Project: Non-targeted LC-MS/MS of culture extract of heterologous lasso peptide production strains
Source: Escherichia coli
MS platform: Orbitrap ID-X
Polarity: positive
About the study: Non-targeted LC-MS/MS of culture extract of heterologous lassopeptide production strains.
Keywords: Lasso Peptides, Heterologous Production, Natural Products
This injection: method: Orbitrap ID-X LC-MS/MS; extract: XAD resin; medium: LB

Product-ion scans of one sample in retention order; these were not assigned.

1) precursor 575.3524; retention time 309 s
mass, RA
476.284, 100
169.133, 44
475.281, 41
170.136, 38
575.353, 27
197.128, 23
379.232, 22
217.134, 20
218.136, 20
378.229, 18
98.060, 17
120.080, 17
198.131, 17
474.279, 16
199.134, 15
377.226, 14
171.139, 13
247.135, 13
246.131, 11
126.055, 10
281.177, 10
280.173, 10
245.128, 9
121.084, 9
219.139, 8
362.198, 7
99.063, 6
73.084, 6
248.138, 6
444.258, 5
127.058, 5
363.199, 5
279.171, 5
295.184, 5
220.142, 4
376.223, 4

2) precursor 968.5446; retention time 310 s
mass, RA
245.113, 100
968.538, 64
310.213, 43
480.317, 32
489.233, 31
381.249, 28
183.149, 26
211.144, 24
197.128, 18
724.435, 17
560.270, 17
409.281, 16
169.133, 15
217.133, 12
452.322, 8
392.182, 8
212.103, 6
292.202, 6
572.344, 6
353.254, 6
473.275, 5
381.287, 5
316.165, 5
141.102, 5
120.080, 4
337.224, 4

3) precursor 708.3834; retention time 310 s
mass, RA
219.092, 100
229.159, 84
217.138, 54
595.311, 43
435.223, 39
177.069, 32
316.147, 25
393.200, 18
237.103, 16
183.153, 15
186.127, 14
452.250, 14
116.072, 12
463.219, 10
173.095, 9
211.148, 8
306.162, 7
149.073, 7
110.073, 6
410.228, 6
219.066, 5
284.130, 5
86.098, 5
291.151, 5
236.119, 5
310.219, 5
480.246, 5
245.133, 5
578.285, 5
229.131, 4
498.257, 4

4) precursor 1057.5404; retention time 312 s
mass, RA
284.125, 100
843.446, 92
573.348, 74
473.276, 72
572.345, 69
474.279, 52
397.209, 51
1057.547, 38
169.133, 36
369.213, 32
197.128, 32
376.224, 28
155.081, 26
496.276, 24
625.320, 20
611.305, 19
217.133, 19
710.372, 16
377.227, 15
245.128, 14
839.414, 13
183.149, 12
468.282, 10
256.129, 10
120.080, 9
279.171, 9
712.353, 9
926.447, 9
498.220, 8
300.155, 7
328.223, 7
127.086, 7
229.155, 7
211.144, 6
126.055, 6
244.129, 5

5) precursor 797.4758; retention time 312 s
mass, RA
343.198, 100
243.134, 55
212.103, 25
356.218, 24
215.139, 18
86.096, 12
246.145, 11
326.172, 11
183.150, 10
455.286, 9
682.391, 7
442.266, 6
211.144, 6
280.166, 5
427.292, 5
310.213, 4
213.087, 4
184.108, 4

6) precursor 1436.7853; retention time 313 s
mass, RA
572.344, 100
473.275, 96
573.347, 82
474.278, 62
169.133, 34
376.223, 33
594.324, 31
337.223, 29
197.128, 29
365.218, 29
574.350, 26
245.128, 22
217.133, 21
183.149, 18
790.414, 18
595.327, 18
428.214, 17
377.226, 16
278.150, 15
699.386, 14
698.387, 14
475.282, 13
791.412, 13
229.154, 11
279.170, 11
338.227, 10
545.281, 10
155.081, 9
230.114, 9
638.337, 9
544.279, 8
599.319, 8
366.222, 8
252.134, 8
637.333, 7
294.181, 7

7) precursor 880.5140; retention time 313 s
mass, RA
212.103, 100
652.402, 66
422.241, 56
183.149, 54
441.308, 45
211.144, 35
535.323, 23
309.156, 22
324.228, 21
394.246, 19
650.350, 16
763.434, 15
231.171, 14
184.108, 12
405.214, 11
880.502, 8
167.081, 8
326.174, 8
244.129, 8
325.188, 7
537.268, 7
195.076, 7
201.124, 7
377.219, 7
500.273, 7
518.296, 7
229.155, 6
439.260, 5
633.324, 5
507.331, 5
226.119, 4
264.135, 4

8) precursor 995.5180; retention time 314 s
mass, RA
473.276, 100
279.171, 12
376.224, 12
779.431, 9
217.134, 7
245.129, 7
307.166, 5
120.081, 5
360.192, 5
749.421, 5
249.160, 5
761.422, 4

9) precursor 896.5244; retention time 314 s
mass, RA
698.387, 100
583.325, 34
455.266, 26
781.460, 23
342.181, 23
245.129, 14
427.271, 13
120.081, 13
896.524, 12
217.134, 11
472.292, 9
653.403, 9
358.213, 8
486.272, 7
555.329, 7
601.335, 7
682.392, 6
227.103, 5
226.119, 5
195.113, 4

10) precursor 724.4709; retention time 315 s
mass, RA
89.061, 100
133.088, 61
87.045, 22
177.115, 13
131.072, 5
286.092, 5
326.214, 5
183.152, 5
229.159, 4

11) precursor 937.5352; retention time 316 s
mass, RA
212.103, 100
527.282, 70
709.423, 57
183.149, 53
422.241, 50
498.328, 40
211.144, 31
763.433, 27
535.323, 25
309.156, 23
394.246, 23
650.350, 22
324.229, 16
405.214, 12
226.119, 10
184.108, 9
288.193, 8
439.258, 8
326.176, 7
430.230, 7
428.214, 7
537.266, 7
167.082, 7
518.296, 7
201.124, 6
229.155, 6
195.077, 6
215.139, 6
323.172, 6
325.186, 5
377.219, 5
633.324, 5
440.215, 5
347.143, 5
632.338, 5
735.439, 5

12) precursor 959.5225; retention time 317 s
mass, RA
215.139, 100
852.475, 38
284.125, 37
397.210, 22
853.478, 21
638.352, 18
369.214, 11
186.124, 11
316.187, 11
155.081, 11
308.198, 10
183.149, 10
216.142, 9
496.277, 9
537.302, 8
620.342, 8
230.114, 8
391.236, 7
639.354, 7
454.267, 7
409.246, 7
625.321, 6
211.144, 6
834.464, 6
739.365, 6
835.456, 6
285.128, 6
610.337, 5
621.342, 5
199.107, 5
722.341, 4
256.129, 4
294.182, 4
212.103, 4
398.213, 4
959.522, 4

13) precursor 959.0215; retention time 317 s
mass, RA
215.139, 100
852.475, 45
284.125, 36
397.210, 21
638.352, 17
369.214, 12
316.187, 11
186.124, 11
155.081, 10
537.303, 10
230.114, 9
620.341, 9
308.197, 8
853.477, 8
496.277, 8
183.149, 8
739.362, 7
391.236, 7
834.467, 7
409.246, 6
625.322, 6
610.339, 5
519.294, 5
722.337, 5
331.162, 5
594.354, 5
256.128, 4
211.144, 4
745.399, 4

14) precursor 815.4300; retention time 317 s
mass, RA
212.103, 100
587.319, 96
376.224, 87
183.149, 86
211.144, 43
422.241, 35
309.156, 18
394.246, 15
195.077, 13
184.108, 13
167.082, 11
201.124, 9
405.214, 9
279.171, 9
325.188, 7
264.135, 7
650.351, 7
326.173, 6
229.155, 6
815.429, 5
308.161, 5
377.220, 5
292.129, 4
537.265, 4

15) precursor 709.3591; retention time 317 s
mass, RA
183.154, 100
377.237, 77
376.233, 63
211.149, 54
184.157, 35
212.152, 28
104.055, 21
86.098, 16
279.178, 14
185.096, 14
508.280, 13
280.181, 12
183.133, 11
203.107, 8
342.194, 7
229.161, 7
343.196, 6
175.111, 6
211.124, 6
316.141, 5
186.100, 5
244.135, 5
166.090, 4
104.046, 4

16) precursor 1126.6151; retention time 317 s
mass, RA
827.430, 100
882.508, 48
583.325, 44
1126.612, 36
342.181, 26
455.265, 26
120.080, 15
754.449, 14
427.271, 13
217.133, 13
472.292, 13
245.128, 11
783.439, 8
926.499, 8
486.272, 7
555.327, 7
173.128, 6
358.212, 6
682.392, 5
355.161, 5
183.149, 5
201.123, 4
195.112, 4

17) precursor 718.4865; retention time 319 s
mass, RA
310.221, 100
211.149, 48
409.292, 41
423.308, 40
522.378, 32
183.154, 32
197.133, 31
169.137, 27
381.297, 25
86.098, 17
619.434, 17
494.383, 11
395.312, 9
292.210, 8
310.176, 7
296.204, 6
213.165, 6
463.340, 6
576.426, 6
364.269, 6
185.169, 5
520.360, 5
506.347, 5
690.508, 5
282.225, 5
211.124, 4
293.194, 4
407.276, 4

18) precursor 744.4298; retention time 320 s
mass, RA
183.152, 100
443.295, 72
211.148, 57
127.089, 34
625.383, 30
324.234, 29
744.441, 22
155.084, 21
512.297, 18
284.145, 18
86.098, 17
217.138, 15
484.301, 15
233.154, 14
120.083, 13
399.211, 12
302.156, 12
597.388, 12
371.215, 10
245.133, 9
370.220, 9
223.148, 7
195.153, 6
215.143, 6
546.329, 5
274.160, 5
590.368, 5
387.247, 4
268.171, 4
425.284, 4

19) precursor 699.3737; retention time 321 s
mass, RA
229.159, 100
383.237, 93
271.149, 58
112.077, 32
142.089, 28
183.152, 26
286.182, 24
152.073, 23
289.161, 19
155.084, 19
243.154, 18
213.143, 17
453.223, 16
299.145, 15
174.094, 15
86.098, 15
269.133, 15
211.148, 14
259.149, 14
217.138, 14
245.118, 12
287.145, 12
244.133, 11
127.089, 11
337.229, 10
317.156, 9
116.072, 9
530.307, 8
120.082, 8
681.375, 7
281.134, 7
84.082, 7
365.225, 6
110.073, 6
192.105, 5
396.201, 5

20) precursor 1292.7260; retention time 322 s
mass, RA
1292.721, 100
226.118, 96
245.113, 90
884.451, 83
325.187, 79
804.497, 67
396.225, 55
1080.572, 51
489.234, 30
169.133, 27
1048.620, 24
592.345, 24
560.273, 22
640.347, 20
733.460, 20
521.308, 16
422.241, 15
197.128, 15
495.292, 14
198.123, 14
217.133, 13
608.376, 12
310.212, 12
115.086, 11
691.415, 10
185.165, 9
836.465, 9
297.192, 9
392.183, 8
213.160, 8
705.435, 8
368.229, 7
379.198, 6
493.281, 6
183.149, 6
612.351, 6

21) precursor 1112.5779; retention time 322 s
mass, RA
594.325, 100
337.224, 64
365.219, 52
230.114, 32
183.149, 31
247.144, 25
883.470, 22
155.081, 20
1112.578, 20
275.140, 16
252.135, 13
217.134, 10
372.193, 8
838.444, 8
577.299, 7
609.339, 7
240.171, 7
519.260, 6
245.129, 5
440.252, 5
219.149, 4
491.266, 4
673.336, 4
127.086, 4

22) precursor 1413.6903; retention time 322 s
mass, RA
974.444, 100
861.361, 57
229.155, 29
534.219, 28
1413.696, 27
328.150, 25
440.251, 19
257.113, 18
1185.539, 11
212.103, 10
516.209, 9
284.125, 9
641.293, 9
185.092, 8
512.234, 8
946.451, 8
647.304, 7
229.118, 7
167.081, 7
843.349, 6
213.087, 6
1086.545, 6
494.225, 6
659.305, 5
956.435, 5
605.256, 5
746.334, 5
314.150, 5
916.402, 5

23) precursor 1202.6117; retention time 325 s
mass, RA
245.113, 100
183.149, 51
489.234, 46
211.144, 38
560.271, 37
594.324, 28
229.154, 27
696.372, 26
714.383, 25
310.213, 24
217.133, 22
337.223, 22
763.434, 20
212.103, 19
365.218, 18
958.504, 18
869.474, 17
650.351, 16
643.347, 12
326.171, 12
381.250, 11
342.184, 11
155.081, 10
565.335, 9
555.314, 9
745.417, 8
230.113, 8
974.480, 8
392.182, 8
678.365, 8
537.266, 7
422.239, 7
325.187, 7
625.347, 7
583.342, 6
120.080, 6

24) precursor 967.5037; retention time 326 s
mass, RA
838.442, 100
337.223, 43
594.323, 42
365.218, 33
230.114, 24
183.149, 20
155.081, 12
609.339, 11
252.134, 9
217.133, 7
577.297, 6
245.128, 5
581.344, 5
240.171, 4
821.417, 4

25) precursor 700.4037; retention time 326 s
mass, RA
183.152, 100
399.269, 73
211.148, 57
127.089, 35
326.214, 21
155.084, 21
625.384, 20
324.235, 17
284.145, 16
512.297, 16
217.138, 16
229.159, 14
120.083, 14
86.098, 13
399.209, 13
484.301, 13
302.156, 11
189.127, 9
597.389, 9
245.133, 9
473.285, 9
371.216, 8
370.220, 8
223.148, 6
546.340, 5
274.161, 5
195.153, 4
142.089, 4

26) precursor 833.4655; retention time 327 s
mass, RA
473.276, 100
279.171, 13
376.224, 12
217.134, 10
245.129, 9
120.081, 7
360.192, 6
307.166, 6
216.123, 5
183.150, 5

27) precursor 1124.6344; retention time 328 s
mass, RA
926.499, 100
583.325, 44
781.461, 39
455.267, 23
342.182, 23
1124.634, 21
245.129, 14
120.081, 13
427.272, 13
217.134, 12
472.293, 11
682.393, 10
344.182, 8
486.272, 8
358.213, 7
555.330, 7
454.231, 5
653.403, 4
229.119, 4

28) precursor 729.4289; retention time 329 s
mass, RA
273.140, 100
245.144, 58
229.159, 17
711.432, 11
483.281, 6
273.104, 5
439.301, 5
217.148, 4

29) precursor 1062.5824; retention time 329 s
mass, RA
852.480, 100
638.350, 85
537.302, 34
409.245, 30
308.197, 27
215.139, 27
620.340, 26
391.235, 24
848.448, 21
519.292, 20
834.469, 18
610.356, 14
594.351, 13
183.149, 12
294.182, 10
211.144, 9
230.114, 9
280.202, 7
308.161, 7
331.161, 7
195.113, 7
126.091, 6
619.345, 6
316.187, 6
440.251, 6
312.192, 6
426.271, 5
1044.570, 5
365.218, 5
167.118, 5
126.055, 4
381.251, 4

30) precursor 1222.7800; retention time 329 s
mass, RA
552.374, 100
229.155, 85
473.275, 30
211.144, 24
183.149, 22
324.228, 16
342.239, 10
439.292, 5

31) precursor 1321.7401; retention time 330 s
mass, RA
473.275, 100
376.224, 11
671.411, 10
217.134, 7
245.129, 6
279.171, 5
360.192, 4
120.081, 4

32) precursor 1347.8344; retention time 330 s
mass, RA
473.276, 100
671.411, 11
376.224, 11
217.134, 6
245.129, 6
279.171, 5
360.192, 4

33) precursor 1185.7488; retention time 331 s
mass, RA
473.276, 100
474.279, 73
376.224, 12
672.415, 11
217.134, 8
245.129, 8
671.412, 8
120.081, 6
377.227, 6
279.171, 5
360.192, 5

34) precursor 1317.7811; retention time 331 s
mass, RA
473.276, 100
671.412, 12
376.224, 11
217.134, 7
245.129, 7
1088.667, 5
360.192, 5
279.171, 4
120.081, 4

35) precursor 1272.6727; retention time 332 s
mass, RA
473.275, 100
474.278, 61
376.224, 12
217.134, 8
245.129, 8
672.414, 8
671.411, 7
279.171, 6
120.081, 6
377.227, 6
360.192, 5

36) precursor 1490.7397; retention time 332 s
mass, RA
383.230, 100
889.480, 85
229.155, 56
627.350, 48
286.177, 19
217.134, 18
245.129, 11
235.145, 8
155.081, 8
263.139, 8
337.224, 6
399.204, 5
127.086, 5
530.297, 5
661.336, 5
360.192, 5
790.414, 4
136.076, 4

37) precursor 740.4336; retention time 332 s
mass, RA
496.322, 100
183.152, 41
337.230, 38
365.225, 28
155.084, 27
342.245, 20
217.138, 20
211.148, 15
245.133, 13
127.089, 11
399.269, 9
252.139, 9
268.171, 8
86.098, 8
240.175, 7
227.107, 5
643.393, 5
229.159, 4
245.190, 4
399.209, 4

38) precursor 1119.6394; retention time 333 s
mass, RA
226.119, 100
468.246, 67
339.203, 47
681.401, 45
469.248, 40
582.333, 34
581.330, 31
680.398, 29
412.257, 24
227.122, 22
340.205, 20
440.251, 19
473.276, 19
1092.647, 18
198.124, 17
1021.574, 16
441.254, 13
229.155, 13
115.086, 12
243.135, 12
653.404, 12
413.260, 12
908.500, 11
213.087, 11
217.134, 10
554.337, 10
567.314, 10
553.335, 10
1102.627, 9
893.481, 9
395.231, 9
183.149, 9
652.404, 9
423.230, 9
568.317, 8
356.220, 8

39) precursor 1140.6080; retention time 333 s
mass, RA
594.325, 100
275.176, 76
337.224, 52
303.171, 45
1140.608, 45
365.218, 39
838.445, 35
183.149, 27
230.114, 26
547.292, 24
911.501, 24
112.112, 21
155.081, 17
609.339, 15
252.134, 12
577.299, 12
217.134, 9
176.107, 8
701.368, 7
400.224, 7
1123.578, 6
245.129, 6
399.204, 5
581.344, 5
240.171, 5
440.251, 5
741.393, 4

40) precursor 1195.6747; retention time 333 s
mass, RA
244.129, 100
440.251, 45
952.552, 37
310.213, 34
211.144, 34
1195.670, 32
183.149, 28
738.421, 21
756.431, 20
553.334, 20
643.348, 13
423.298, 11
147.076, 10
862.539, 10
342.185, 8
625.343, 8
607.378, 8
720.414, 7
934.542, 6
473.275, 6
494.297, 6
316.133, 5
589.371, 5
619.417, 5
441.253, 5
506.334, 5
169.134, 5
680.435, 4
185.092, 4
282.218, 4
395.302, 4
